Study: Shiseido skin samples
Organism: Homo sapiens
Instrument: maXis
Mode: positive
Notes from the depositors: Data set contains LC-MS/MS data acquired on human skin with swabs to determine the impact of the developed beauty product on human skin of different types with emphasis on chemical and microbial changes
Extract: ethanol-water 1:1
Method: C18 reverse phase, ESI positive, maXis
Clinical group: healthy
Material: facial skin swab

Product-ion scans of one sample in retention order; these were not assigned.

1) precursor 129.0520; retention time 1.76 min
(129.053,1000)
(111.990,260)
(102.089,174)

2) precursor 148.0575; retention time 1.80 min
(139.051,1000)
(134.942,302)
(130.007,282)
(89.940,262)
(88.959,326)

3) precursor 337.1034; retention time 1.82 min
(337.107,1000)
(335.210,83)
(335.166,382)
(320.904,119)
(320.123,90)
(297.900,139)
(267.150,131)
(242.901,96)
(191.060,156)
(171.068,98)

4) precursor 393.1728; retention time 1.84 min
(393.173,1000)
(372.894,41)
(359.022,48)
(354.892,40)
(338.048,55)
(303.123,43)
(303.089,90)
(251.066,41)
(241.002,47)
(167.035,104)

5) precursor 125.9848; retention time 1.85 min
(120.983,534)
(117.014,555)
(107.968,82)
(107.001,761)
(98.999,473)
(97.008,1000)
(80.994,740)

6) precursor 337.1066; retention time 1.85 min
(337.102,1000)
(335.169,610)
(319.284,101)
(319.202,151)
(318.064,201)
(310.831,68)
(290.910,94)
(279.141,133)
(211.112,75)
(151.096,151)

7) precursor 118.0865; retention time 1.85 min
(118.088,1000)
(99.530,123)

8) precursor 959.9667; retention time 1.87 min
(959.964,1000)
(957.988,67)
(797.136,57)
(714.958,55)
(692.700,49)
(563.638,57)
(528.755,51)
(520.779,48)
(498.483,45)
(445.033,59)

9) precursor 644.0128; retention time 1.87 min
(644.013,1000)
(597.986,205)
(589.982,242)
(462.940,191)
(459.887,217)
(440.830,242)
(429.346,271)
(419.961,222)
(318.145,214)
(258.856,228)

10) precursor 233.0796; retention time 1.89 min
(233.080,1000)
(216.948,240)
(215.021,198)
(206.981,228)
(170.959,189)
(130.055,35)
(123.044,263)
(103.073,231)
(95.085,222)
(85.101,325)

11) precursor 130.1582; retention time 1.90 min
(130.161,1000)
(86.025,291)
(76.931,261)

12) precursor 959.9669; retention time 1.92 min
(959.968,1000)
(957.996,112)
(922.002,80)
(659.648,70)
(462.830,80)
(453.961,81)
(437.443,65)
(426.068,69)
(272.943,65)
(252.924,67)

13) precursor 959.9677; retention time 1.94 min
(959.971,1000)
(957.988,120)
(940.975,144)
(903.978,75)
(850.403,59)
(846.536,84)
(763.450,77)
(658.005,88)
(566.667,76)
(193.088,74)

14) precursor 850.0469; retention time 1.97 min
(850.052,399)
(847.954,176)
(810.007,210)
(809.005,273)
(807.999,1000)
(639.881,219)
(583.968,214)
(511.083,196)
(455.694,182)
(319.932,263)

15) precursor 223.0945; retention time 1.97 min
(223.095,1000)
(205.084,139)
(199.923,50)
(186.965,208)
(179.018,158)
(167.035,229)
(166.084,125)
(161.034,231)
(159.968,156)
(137.962,64)

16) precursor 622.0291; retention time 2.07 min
(622.031,1000)
(540.006,134)
(478.007,55)
(475.996,48)
(395.987,56)
(359.236,54)
(345.089,51)
(331.963,50)
(268.845,72)
(161.064,162)

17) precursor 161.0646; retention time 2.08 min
(161.065,1000)
(148.059,139)
(143.995,76)
(139.052,151)
(137.009,20)
(126.044,93)
(125.982,23)
(120.980,41)
(118.068,30)
(117.039,89)

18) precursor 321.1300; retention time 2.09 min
(321.126,1000)
(302.349,59)
(295.195,43)
(293.028,43)
(264.870,75)
(256.935,68)
(207.026,87)
(189.068,73)
(154.958,61)
(140.918,49)

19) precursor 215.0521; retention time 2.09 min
(198.967,441)
(197.118,551)
(195.099,205)
(192.039,527)
(180.948,638)
(175.100,480)
(174.028,630)
(164.141,756)
(151.035,165)
(139.038,1000)

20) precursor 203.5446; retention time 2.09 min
(188.074,156)
(184.970,1000)
(156.145,194)
(132.974,108)
(124.973,218)

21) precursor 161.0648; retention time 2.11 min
(161.064,1000)
(148.055,46)
(145.022,21)
(143.994,110)
(141.960,37)
(139.051,263)
(126.044,83)
(119.003,18)
(100.991,78)
(84.958,43)

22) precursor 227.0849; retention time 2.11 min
(227.083,1000)
(219.050,84)
(209.178,171)
(184.965,136)
(181.126,178)
(163.026,141)
(161.010,117)
(150.026,138)
(149.058,218)
(81.031,185)

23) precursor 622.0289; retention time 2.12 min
(622.034,1000)
(619.289,60)
(540.013,85)
(506.142,51)
(478.000,102)
(467.260,69)
(422.310,62)
(393.975,74)
(247.935,58)
(161.067,223)

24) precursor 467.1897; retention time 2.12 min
(464.868,684)
(399.923,642)
(394.816,767)
(353.659,1000)
(332.870,617)
(325.212,767)
(321.052,725)
(305.078,725)
(282.072,733)
(269.901,625)

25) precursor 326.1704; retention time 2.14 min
(326.169,1000)
(307.135,442)
(280.169,350)
(256.048,217)
(240.904,169)
(214.191,176)
(209.084,167)
(177.110,172)
(173.133,187)
(133.057,204)

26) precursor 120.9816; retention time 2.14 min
(120.980,987)
(115.010,180)
(102.970,1000)
(97.030,301)
(84.959,837)

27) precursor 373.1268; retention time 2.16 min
(373.123,1000)
(358.222,120)
(357.210,285)
(339.971,116)
(328.069,140)
(305.148,111)
(283.180,140)
(265.929,145)
(245.142,157)
(133.091,184)

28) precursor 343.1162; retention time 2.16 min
(343.112,1000)
(324.180,224)
(322.166,261)
(317.279,235)
(300.034,285)
(269.885,295)
(258.098,264)
(192.902,230)
(182.052,238)
(129.104,266)

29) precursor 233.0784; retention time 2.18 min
(233.080,1000)
(227.036,90)
(226.994,92)
(220.061,117)
(214.135,77)
(207.021,113)
(202.046,86)
(168.040,109)
(144.047,124)
(115.077,97)

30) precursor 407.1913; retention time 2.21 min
(407.191,1000)
(386.885,114)
(385.685,96)
(368.968,82)
(361.423,124)
(359.240,79)
(295.107,97)
(227.020,79)
(211.105,78)
(157.986,114)

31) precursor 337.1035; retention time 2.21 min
(337.102,1000)
(319.157,182)
(314.154,231)
(307.142,180)
(249.099,237)
(217.055,304)
(162.991,260)
(115.077,268)
(114.090,195)
(111.982,180)

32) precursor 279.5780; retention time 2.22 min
(277.078,833)
(268.069,1000)
(261.037,209)
(259.065,674)
(224.900,161)
(223.057,590)
(185.080,386)
(181.003,156)
(170.059,228)
(98.977,174)

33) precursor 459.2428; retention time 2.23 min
(428.221,185)
(427.225,568)
(303.147,605)
(285.133,232)
(259.115,1000)
(215.092,532)
(195.122,176)
(185.080,246)
(151.095,206)
(133.084,213)

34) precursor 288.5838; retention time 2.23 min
(280.095,188)
(277.082,358)
(268.068,1000)
(259.067,785)
(227.146,190)
(178.017,161)
(175.060,263)
(170.060,206)
(158.150,167)
(125.067,188)

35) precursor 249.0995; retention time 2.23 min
(249.099,1000)
(233.084,113)
(227.092,87)
(216.065,131)
(207.057,144)
(197.085,84)
(189.046,111)
(179.003,82)
(147.046,82)
(145.040,101)

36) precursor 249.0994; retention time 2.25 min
(249.099,1000)
(234.090,85)
(233.086,110)
(227.084,54)
(211.065,44)
(207.048,58)
(196.067,70)
(181.040,60)
(175.070,46)
(143.038,44)

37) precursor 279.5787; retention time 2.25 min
(277.078,625)
(268.063,249)
(261.024,219)
(259.063,361)
(238.080,187)
(223.053,233)
(195.071,262)
(189.003,219)
(185.078,1000)
(100.120,211)

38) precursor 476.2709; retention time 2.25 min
(427.220,1000)
(303.150,327)
(281.105,178)
(259.119,606)
(227.091,325)
(215.089,170)
(209.083,300)
(197.080,254)
(185.081,444)
(171.067,360)

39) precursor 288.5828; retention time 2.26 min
(285.768,125)
(277.075,1000)
(268.073,515)
(259.066,183)
(237.024,162)
(232.062,215)
(231.005,158)
(185.081,628)
(183.074,135)
(153.055,161)

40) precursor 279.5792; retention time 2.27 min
(277.077,747)
(268.070,1000)
(263.087,95)
(259.064,623)
(251.093,95)
(232.054,156)
(223.058,137)
(202.053,174)
(185.080,893)
(153.054,301)

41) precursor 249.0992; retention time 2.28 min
(249.100,1000)
(233.083,112)
(227.085,79)
(198.041,67)
(189.040,135)
(183.063,73)
(159.047,69)
(145.030,65)
(143.036,72)
(140.045,82)

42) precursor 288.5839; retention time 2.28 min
(277.078,1000)
(268.073,802)
(259.059,746)
(232.056,312)
(223.050,245)
(219.021,626)
(193.041,525)
(185.079,497)
(160.057,245)
(153.052,286)

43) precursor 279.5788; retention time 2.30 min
(269.062,328)
(268.073,1000)
(259.207,355)
(259.068,892)
(256.069,286)
(223.051,322)
(189.063,289)
(185.086,558)
(183.058,278)
(166.029,278)

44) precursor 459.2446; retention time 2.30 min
(427.214,541)
(347.174,685)
(321.158,541)
(304.152,434)
(259.120,1000)
(241.109,437)
(215.093,569)
(195.125,451)
(171.066,569)
(151.103,535)

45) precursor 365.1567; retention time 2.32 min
(365.158,1000)
(363.164,106)
(343.010,15)
(305.151,17)
(281.052,22)
(277.094,36)
(249.101,28)
(199.143,15)
(177.007,28)
(167.080,29)

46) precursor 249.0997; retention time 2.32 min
(249.100,1000)
(240.085,108)
(211.056,99)
(206.029,75)
(193.080,133)
(180.054,159)
(168.055,69)
(135.022,75)
(131.040,117)
(83.023,90)

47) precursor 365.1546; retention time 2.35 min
(363.160,1000)
(350.179,294)
(347.250,274)
(327.234,281)
(323.957,291)
(284.060,251)
(271.108,247)
(242.083,378)
(212.087,257)
(156.076,415)

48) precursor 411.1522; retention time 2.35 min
(409.184,1000)
(402.685,187)
(389.905,265)
(365.149,354)
(332.915,227)
(329.101,262)
(316.845,214)
(305.205,197)
(295.066,238)
(186.027,440)

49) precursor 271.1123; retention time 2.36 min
(271.111,1000)
(255.098,72)
(252.970,46)
(233.069,107)
(207.051,93)
(160.047,43)
(153.049,63)
(141.054,59)
(135.036,45)
(109.030,54)

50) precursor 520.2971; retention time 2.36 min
(472.248,191)
(471.241,1000)
(348.177,114)
(347.169,183)
(303.144,208)
(273.135,145)
(259.118,381)
(239.150,136)
(215.094,122)
(195.122,163)

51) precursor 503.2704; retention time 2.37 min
(471.244,755)
(304.146,280)
(303.144,1000)
(273.135,275)
(260.123,231)
(259.116,832)
(215.092,674)
(195.123,327)
(153.054,219)
(133.084,429)

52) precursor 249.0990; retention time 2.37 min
(249.102,1000)
(243.171,150)
(233.102,117)
(206.054,84)
(181.039,212)
(173.078,93)
(157.008,100)
(152.040,135)
(145.051,129)
(112.048,113)

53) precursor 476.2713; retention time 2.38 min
(474.196,442)
(427.221,1000)
(387.867,284)
(347.171,282)
(342.207,293)
(341.171,279)
(303.144,335)
(259.122,330)
(193.108,330)
(97.032,276)

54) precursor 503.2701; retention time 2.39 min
(471.241,406)
(347.169,597)
(304.146,255)
(303.144,1000)
(259.118,886)
(215.091,333)
(195.121,141)
(171.065,176)
(153.055,354)
(133.085,121)

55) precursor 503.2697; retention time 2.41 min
(471.245,228)
(347.173,403)
(304.148,122)
(303.144,1000)
(259.118,474)
(215.093,241)
(197.081,119)
(195.125,121)
(153.054,203)
(133.086,158)

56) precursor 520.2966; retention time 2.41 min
(507.494,179)
(472.249,286)
(471.246,667)
(347.169,1000)
(321.151,176)
(305.158,185)
(303.144,813)
(259.116,514)
(215.094,218)
(153.055,309)

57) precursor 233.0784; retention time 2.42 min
(233.076,1000)
(213.927,136)
(195.911,124)
(191.022,139)
(186.092,111)
(179.024,95)
(177.007,122)
(173.116,89)
(158.990,121)
(95.086,172)

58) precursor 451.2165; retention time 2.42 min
(451.216,1000)
(429.852,172)
(414.892,99)
(411.881,143)
(396.853,99)
(393.216,170)
(355.191,102)
(260.021,96)
(229.915,96)
(227.021,178)

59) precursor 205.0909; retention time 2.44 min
(205.091,1000)
(189.043,26)
(183.077,313)
(181.038,18)
(163.035,16)
(161.063,88)
(152.057,15)
(145.013,11)
(139.050,22)
(100.997,19)

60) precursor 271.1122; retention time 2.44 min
(271.112,1000)
(255.099,69)
(254.958,58)
(234.953,120)
(203.077,45)
(202.071,54)
(198.935,42)
(189.055,51)
(139.049,42)
(125.056,43)

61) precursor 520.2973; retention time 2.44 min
(507.494,1000)
(498.496,661)
(471.243,891)
(365.182,462)
(321.152,382)
(303.139,281)
(215.090,521)
(195.122,450)
(153.055,328)
(151.095,405)

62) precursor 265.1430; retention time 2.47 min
(265.145,1000)
(249.116,408)
(247.134,452)
(244.077,320)
(229.118,325)
(204.108,226)
(181.034,317)
(175.099,314)
(166.089,348)
(159.123,275)

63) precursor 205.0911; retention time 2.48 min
(205.091,1000)
(187.094,54)
(183.079,163)
(177.973,51)
(167.068,97)
(161.063,189)
(146.961,52)
(145.012,47)
(132.903,52)
(116.998,39)

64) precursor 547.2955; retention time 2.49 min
(515.270,402)
(391.199,274)
(347.169,656)
(303.144,1000)
(259.119,617)
(215.090,268)
(197.083,178)
(185.080,232)
(153.055,260)
(133.087,243)

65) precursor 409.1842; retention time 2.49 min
(409.188,551)
(407.186,1000)
(389.897,134)
(369.143,115)
(303.140,148)
(298.244,123)
(285.105,123)
(219.148,121)
(203.105,167)
(97.024,141)

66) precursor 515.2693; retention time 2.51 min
(515.276,244)
(347.171,642)
(303.141,777)
(293.126,1000)
(259.123,352)
(241.107,256)
(239.158,193)
(197.083,259)
(153.099,238)
(153.052,282)

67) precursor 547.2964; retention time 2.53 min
(515.266,197)
(392.197,230)
(391.195,510)
(347.170,1000)
(303.143,532)
(259.121,362)
(241.106,252)
(239.147,173)
(195.124,165)
(153.055,168)

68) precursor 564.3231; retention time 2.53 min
(564.319,261)
(516.274,186)
(515.271,708)
(391.195,479)
(347.170,1000)
(303.142,440)
(259.119,304)
(241.110,152)
(239.148,158)
(215.089,160)

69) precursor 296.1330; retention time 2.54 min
(296.133,304)
(294.124,1000)
(278.027,307)
(251.064,261)
(205.086,237)
(176.102,266)
(165.017,225)
(160.064,304)
(133.050,529)
(115.041,423)

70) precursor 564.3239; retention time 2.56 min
(564.326,214)
(516.271,193)
(515.274,1000)
(347.172,428)
(303.145,504)
(259.116,473)
(239.145,146)
(197.078,147)
(195.121,208)
(153.057,223)

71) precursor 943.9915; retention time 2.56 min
(943.990,1000)
(586.897,51)
(499.146,136)
(484.191,321)
(483.183,856)
(480.680,102)
(480.173,190)
(367.105,66)
(250.080,50)
(115.040,66)

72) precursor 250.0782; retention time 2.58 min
(250.079,1000)
(237.029,159)
(201.005,93)
(193.062,406)
(184.054,122)
(154.044,89)
(133.051,97)
(107.051,152)
(97.029,185)
(85.030,83)

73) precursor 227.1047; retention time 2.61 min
(227.105,1000)
(205.097,81)
(189.043,47)
(183.078,67)
(181.036,41)
(177.127,43)
(175.147,50)
(161.066,184)
(147.113,42)
(89.060,56)

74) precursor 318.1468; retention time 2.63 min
(318.146,1000)
(316.141,266)
(305.098,130)
(294.128,198)
(239.094,119)
(231.089,85)
(225.093,127)
(219.080,145)
(185.047,151)
(183.046,110)

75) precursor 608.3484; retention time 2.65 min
(608.347,496)
(560.300,211)
(559.296,1000)
(435.225,197)
(391.196,543)
(347.172,635)
(303.145,223)
(259.116,453)
(241.106,218)
(153.054,398)

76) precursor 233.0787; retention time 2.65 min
(233.082,1000)
(222.996,70)
(207.053,83)
(197.946,64)
(195.034,47)
(191.036,150)
(181.062,36)
(178.976,83)
(175.110,106)

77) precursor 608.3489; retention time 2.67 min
(608.351,540)
(560.299,233)
(559.296,1000)
(391.201,354)
(347.170,802)
(303.144,551)
(259.117,256)
(241.105,246)
(197.078,197)
(153.054,378)

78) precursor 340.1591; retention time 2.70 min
(340.163,1000)
(338.152,246)
(337.652,183)
(329.112,110)
(329.032,67)
(320.100,292)
(311.093,72)
(269.013,93)
(218.081,71)
(98.974,70)

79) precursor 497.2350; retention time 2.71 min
(497.233,1000)
(495.239,272)
(437.236,89)
(337.155,52)
(334.785,47)
(326.153,48)
(323.133,64)
(279.033,41)
(240.106,53)
(163.039,58)

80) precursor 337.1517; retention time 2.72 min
(337.152,1000)
(321.142,78)
(315.139,97)
(277.090,41)
(261.126,29)
(233.074,89)
(207.053,31)
(193.067,49)
(189.044,67)
(133.086,30)

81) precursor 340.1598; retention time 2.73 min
(340.160,1000)
(338.153,59)
(329.106,339)
(320.101,272)
(249.112,245)
(248.090,61)
(189.046,62)
(187.076,69)
(167.066,116)
(159.001,70)

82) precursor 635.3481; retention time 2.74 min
(603.321,540)
(435.221,243)
(391.196,555)
(348.174,218)
(347.169,1000)
(303.144,914)
(285.133,225)
(259.117,441)
(239.147,212)
(197.080,192)

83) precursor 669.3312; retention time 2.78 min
(669.331,1000)
(636.930,86)
(551.097,73)
(517.098,77)
(487.524,86)
(433.292,64)
(430.964,66)
(362.146,65)
(359.163,89)
(258.118,65)

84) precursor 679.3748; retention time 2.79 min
(647.346,326)
(479.249,739)
(435.222,1000)
(391.195,741)
(347.172,396)
(303.144,358)
(285.135,306)
(259.118,226)
(241.107,450)
(153.054,234)

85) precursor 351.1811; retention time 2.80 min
(351.182,278)
(347.169,339)
(335.167,260)
(261.128,490)
(217.103,1000)
(173.080,797)
(153.057,357)
(151.094,350)
(133.087,344)
(129.054,420)

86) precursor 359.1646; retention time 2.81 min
(359.165,1000)
(343.151,72)
(305.154,76)
(277.093,51)
(233.070,83)
(217.106,55)
(207.051,52)
(189.043,57)
(182.072,56)
(173.078,58)

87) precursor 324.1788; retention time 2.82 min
(305.099,1000)
(300.094,610)
(291.081,641)
(255.955,799)
(253.085,591)
(239.151,673)
(215.066,710)
(197.126,629)
(127.074,610)
(107.066,679)

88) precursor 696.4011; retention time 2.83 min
(696.399,1000)
(648.345,213)
(647.348,437)
(435.221,507)
(392.201,150)
(391.197,688)
(347.171,478)
(303.145,225)
(241.111,133)
(153.055,279)

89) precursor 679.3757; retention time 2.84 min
(647.346,366)
(479.248,217)
(435.221,679)
(392.204,244)
(391.195,1000)
(347.171,860)
(303.145,502)
(241.105,302)
(239.149,215)
(153.054,303)

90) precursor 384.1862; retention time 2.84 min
(384.187,1000)
(382.679,38)
(382.183,56)
(381.678,184)
(349.179,29)
(305.156,27)
(262.135,27)
(261.131,32)
(217.107,26)
(173.080,67)

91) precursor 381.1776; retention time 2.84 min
(381.176,1000)
(305.161,58)
(277.096,51)
(261.132,41)
(251.078,40)
(217.106,59)
(207.055,55)
(189.044,66)
(173.078,141)
(153.055,76)

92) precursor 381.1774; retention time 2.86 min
(381.178,1000)
(365.162,60)
(359.169,42)
(349.183,46)
(305.155,66)
(261.134,52)
(251.082,38)
(233.068,50)
(217.105,56)
(173.076,38)

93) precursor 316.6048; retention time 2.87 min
(314.104,200)
(305.211,155)
(305.099,895)
(249.111,1000)
(189.090,157)
(187.079,179)
(175.077,253)
(167.080,177)
(149.060,155)
(98.974,200)

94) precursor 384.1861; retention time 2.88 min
(384.186,1000)
(382.181,96)
(381.681,185)
(325.157,28)
(270.053,29)
(239.154,40)
(217.098,56)
(195.117,33)
(153.052,51)
(125.059,33)

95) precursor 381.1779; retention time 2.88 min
(381.177,1000)
(365.163,70)
(349.179,53)
(277.095,67)
(261.130,127)
(251.077,69)
(217.103,57)
(207.058,106)
(173.076,53)
(153.053,70)

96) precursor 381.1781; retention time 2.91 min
(381.179,1000)
(365.164,74)
(347.169,51)
(305.153,72)
(261.131,85)
(233.071,49)
(217.105,68)
(189.042,62)
(173.078,56)
(153.059,64)

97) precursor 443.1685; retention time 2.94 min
(443.170,1000)
(423.222,185)
(407.201,193)
(406.152,232)
(403.193,204)
(313.104,161)
(274.119,185)
(231.092,279)
(217.125,172)
(216.131,174)

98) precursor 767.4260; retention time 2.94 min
(735.400,334)
(568.311,311)
(567.305,459)
(523.274,803)
(479.252,1000)
(435.224,536)
(391.193,390)
(347.176,331)
(259.123,336)
(241.107,398)

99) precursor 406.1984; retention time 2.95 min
(406.201,1000)
(403.689,95)
(349.184,60)
(347.166,69)
(303.143,72)
(283.174,55)
(261.128,68)
(239.152,74)
(217.104,88)
(99.046,74)

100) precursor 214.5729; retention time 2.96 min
(203.065,1000)
(197.126,198)
(194.067,874)
(193.099,329)
(185.058,305)
(175.125,266)
(170.105,365)
(167.048,275)
(164.038,320)
(154.032,291)
